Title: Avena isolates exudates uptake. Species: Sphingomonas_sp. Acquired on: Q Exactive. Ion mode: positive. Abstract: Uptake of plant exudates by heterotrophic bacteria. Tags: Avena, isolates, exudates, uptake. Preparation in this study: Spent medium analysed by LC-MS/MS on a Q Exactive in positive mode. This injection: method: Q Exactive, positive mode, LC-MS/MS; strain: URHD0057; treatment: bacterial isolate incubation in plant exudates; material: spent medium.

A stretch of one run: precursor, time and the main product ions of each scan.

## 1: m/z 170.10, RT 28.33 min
72.0452: 0.42
83.0866: 0.08
89.0718: 1.00
170.0968: 0.94

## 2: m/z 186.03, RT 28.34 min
51.9671: 0.05
83.0865: 0.12
88.0225: 1.00
88.9920: 0.05
128.9546: 0.07
139.0180: 0.07
163.0185: 0.85
181.0293: 0.87

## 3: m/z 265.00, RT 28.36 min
88.8753: 0.02
106.9885: 0.02
143.1507: 0.03
147.9091: 0.02
223.9780: 0.32
241.9881: 1.00
256.0036: 0.24

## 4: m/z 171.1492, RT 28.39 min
72.0454: 0.56
83.0865: 0.12
89.0718: 1.00
114.9623: 0.03
171.1498: 0.78

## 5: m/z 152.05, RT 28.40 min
58.0662: 0.26
59.0741: 0.31
65.9410: 0.01
80.9404: 0.02
152.0478: 1.00

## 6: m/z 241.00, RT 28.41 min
213.9933: 1.00
223.9784: 0.36
232.0043: 0.69

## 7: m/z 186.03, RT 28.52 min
56.9140: 0.05
88.0223: 1.00
163.0187: 0.94
165.1598: 0.06
181.0294: 0.75

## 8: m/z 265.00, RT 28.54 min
66.8831: 0.02
71.9444: 0.02
102.8831: 0.02
182.8870: 0.03
223.9771: 0.37
241.9880: 1.00
256.0034: 0.30

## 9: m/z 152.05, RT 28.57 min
58.0662: 0.26
59.0741: 0.31
78.9165: 0.02
88.1069: 0.02
145.1904: 0.02
152.0477: 1.00

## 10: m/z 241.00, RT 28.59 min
54.8947: 0.16
109.9470: 0.15
128.8271: 0.16
213.9931: 1.00
223.9758: 0.28
232.0032: 0.74

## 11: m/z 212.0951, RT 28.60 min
88.0765: 0.11
90.0922: 0.12
180.1837: 0.05
191.9914: 0.05
212.0955: 1.00

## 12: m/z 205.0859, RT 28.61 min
57.0709: 0.20
70.0327: 0.03
116.0534: 0.23
149.0237: 1.00

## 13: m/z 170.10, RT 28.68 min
65.9476: 0.03
72.0453: 0.48
83.0862: 0.07
89.0718: 1.00
170.0968: 0.82

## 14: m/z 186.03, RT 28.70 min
62.0566: 0.04
83.0863: 0.20
88.0224: 1.00
128.9531: 0.07
134.1011: 0.05
163.0188: 0.79
181.0291: 0.55

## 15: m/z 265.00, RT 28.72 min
168.9444: 0.02
223.9778: 0.30
241.9879: 1.00
256.0041: 0.26
265.0038: 0.79

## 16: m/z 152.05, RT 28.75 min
58.0662: 0.28
59.0740: 0.35
60.0262: 0.02
110.0934: 0.02
152.0478: 1.00

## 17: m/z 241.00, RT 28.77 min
53.0085: 0.04
161.9409: 0.04
213.9934: 0.22
223.9777: 0.07
232.0031: 0.19
236.1172: 0.05
241.0038: 1.00

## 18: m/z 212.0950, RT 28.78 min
54.0687: 0.03
88.0765: 0.16
90.0921: 0.14
154.0802: 0.04
212.0956: 1.00

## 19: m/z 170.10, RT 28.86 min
72.0453: 0.49
83.0865: 0.06
89.0718: 1.00
170.0967: 0.85

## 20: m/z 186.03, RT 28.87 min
83.0865: 0.10
88.0223: 1.00
106.0563: 0.05
128.9546: 0.07
163.0185: 0.89
181.0293: 0.75

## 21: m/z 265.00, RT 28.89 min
216.8947: 0.03
223.9772: 0.40
241.9881: 1.00
256.0038: 0.23
265.0038: 0.99

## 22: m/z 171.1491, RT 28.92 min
55.0552: 0.02
72.0453: 0.52
83.0865: 0.09
89.0718: 1.00
171.1496: 0.83

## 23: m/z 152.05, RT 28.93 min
58.0662: 0.28
59.0740: 0.36
87.0956: 0.02
98.8744: 0.02
152.0477: 1.00

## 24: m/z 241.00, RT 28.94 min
61.9046: 0.04
115.0565: 0.04
213.9936: 0.31
223.9776: 0.10
232.0038: 0.09
241.0039: 1.00

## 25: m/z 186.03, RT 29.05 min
83.0864: 0.09
88.0224: 0.94
128.9541: 0.07
163.0187: 1.00
181.0289: 0.79

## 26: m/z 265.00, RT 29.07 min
52.9278: 0.02
101.9442: 0.03
211.9753: 0.03
223.9773: 0.38
241.9880: 1.00
252.9153: 0.03
256.0043: 0.26
265.0040: 0.89

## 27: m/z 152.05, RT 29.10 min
58.0662: 0.26
59.0740: 0.30
62.4344: 0.02
72.6671: 0.02
79.1554: 0.02
127.2634: 0.02
133.6964: 0.02
152.0477: 1.00

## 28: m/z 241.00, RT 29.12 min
128.0237: 0.22
213.9938: 1.00
232.0033: 0.99

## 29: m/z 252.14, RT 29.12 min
59.0504: 0.06
65.0266: 0.06
98.9850: 1.00
104.1076: 0.41
117.9273: 0.09
122.1608: 0.07
223.9782: 0.07
241.9871: 0.13

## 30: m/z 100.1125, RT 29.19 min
55.0553: 0.48
56.9657: 0.07
59.0615: 0.53
83.0864: 1.00
100.1128: 0.12

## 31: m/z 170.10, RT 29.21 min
53.8999: 0.03
72.0454: 0.39
83.0864: 0.06
89.0718: 1.00
170.0968: 0.79

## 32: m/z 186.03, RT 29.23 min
69.9116: 0.05
83.0865: 0.08
88.0224: 0.96
144.0240: 0.07
163.0187: 1.00
181.0293: 0.89

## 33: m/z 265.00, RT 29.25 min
98.9800: 0.03
104.1325: 0.02
184.0429: 0.03
223.9774: 0.37
241.9879: 1.00
256.0046: 0.25

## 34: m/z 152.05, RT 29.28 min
58.0662: 0.23
59.0740: 0.30
136.0069: 0.02
152.0477: 1.00

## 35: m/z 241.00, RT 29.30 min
61.0457: 0.04
134.1276: 0.04
213.9929: 0.24
223.9775: 0.08
232.0020: 0.15
241.0039: 1.00

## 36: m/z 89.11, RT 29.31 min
70.0661: 0.68
71.0695: 0.04
72.0454: 0.59
72.0817: 1.00

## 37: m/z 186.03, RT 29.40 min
83.0864: 0.11
88.0224: 0.98
128.9541: 0.08
163.0187: 1.00
181.0293: 0.75

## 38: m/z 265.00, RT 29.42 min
70.0372: 0.03
146.1202: 0.03
223.9776: 0.37
241.9877: 1.00
256.0045: 0.26

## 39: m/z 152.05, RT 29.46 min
58.0662: 0.28
59.0740: 0.34
145.8765: 0.02
152.0476: 1.00

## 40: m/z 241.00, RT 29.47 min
51.0281: 0.13
144.8702: 0.16
172.9782: 0.14
213.9926: 1.00
223.9777: 0.27
232.0033: 0.68

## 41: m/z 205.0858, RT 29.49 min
54.0179: 0.03
57.0709: 0.17
116.0532: 0.13
149.0238: 1.00

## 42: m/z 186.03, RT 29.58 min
83.0862: 0.09
88.0224: 0.90
109.0429: 0.05
120.0977: 0.05
123.8722: 0.05
128.9541: 0.10
163.0189: 1.00
181.0293: 0.67

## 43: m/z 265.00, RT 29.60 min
82.0459: 0.02
103.8599: 0.03
223.9774: 0.33
241.9881: 1.00
242.9913: 0.03
256.0036: 0.19
265.0039: 0.81

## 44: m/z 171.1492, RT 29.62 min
72.0454: 0.45
83.0865: 0.10
89.0718: 1.00
171.1497: 0.85

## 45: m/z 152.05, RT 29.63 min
58.0663: 0.30
59.0740: 0.36
62.8924: 0.02
152.0478: 1.00

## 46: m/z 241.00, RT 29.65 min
163.9639: 0.23
180.1792: 0.22
213.9926: 0.86
223.9764: 0.25
232.0032: 1.00

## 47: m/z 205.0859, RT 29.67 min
57.0709: 0.26
116.0534: 0.22
149.0238: 1.00
150.0271: 0.04

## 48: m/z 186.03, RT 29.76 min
80.9025: 0.05
83.0864: 0.04
88.0223: 1.00
94.9478: 0.04
112.0934: 0.04
128.9542: 0.06
163.0186: 0.93
181.0290: 0.65

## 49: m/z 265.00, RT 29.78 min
52.0708: 0.02
128.1713: 0.03
199.8621: 0.03
223.9771: 0.41
226.2010: 0.03
233.1388: 0.03
241.9878: 1.00
256.0030: 0.20
265.0039: 0.90

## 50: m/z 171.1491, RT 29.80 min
72.0453: 0.64
83.0864: 0.11
89.0718: 1.00
114.9623: 0.02
171.1497: 0.89

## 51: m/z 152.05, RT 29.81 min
58.0662: 0.30
59.0740: 0.34
104.0929: 0.02
152.0478: 1.00

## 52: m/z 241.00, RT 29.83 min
52.8924: 0.03
181.0286: 0.05
199.1222: 0.05
213.9927: 0.33
223.9775: 0.06
232.0041: 0.18
241.0037: 1.00

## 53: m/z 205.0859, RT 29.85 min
57.0709: 0.16
116.0536: 0.14
149.0237: 1.00
194.0665: 0.03

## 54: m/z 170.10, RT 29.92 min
72.0454: 0.34
83.0865: 0.08
89.0719: 1.00
92.0505: 0.07
170.0967: 0.96

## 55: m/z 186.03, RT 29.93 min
69.8932: 0.05
83.0861: 0.11
87.8831: 0.05
88.0223: 0.91
163.0185: 1.00
168.9374: 0.05
181.0289: 0.80

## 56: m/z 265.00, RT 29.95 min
73.8912: 0.02
223.9773: 0.38
241.9879: 1.00
256.0033: 0.27

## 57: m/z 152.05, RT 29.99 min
58.0662: 0.27
59.0741: 0.32
121.9262: 0.02
152.0478: 1.00

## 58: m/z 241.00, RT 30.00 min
94.9126: 0.04
210.7973: 0.04
213.9936: 0.26
223.9779: 0.08
232.0039: 0.16
233.1417: 0.04
241.0039: 1.00

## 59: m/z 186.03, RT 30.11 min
88.0223: 0.78
105.0487: 0.05
162.8149: 0.05
163.0185: 1.00
181.0290: 0.69

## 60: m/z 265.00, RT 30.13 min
62.9881: 0.02
91.9422: 0.03
163.0941: 0.03
223.9772: 0.36
241.9880: 1.00
256.0027: 0.21
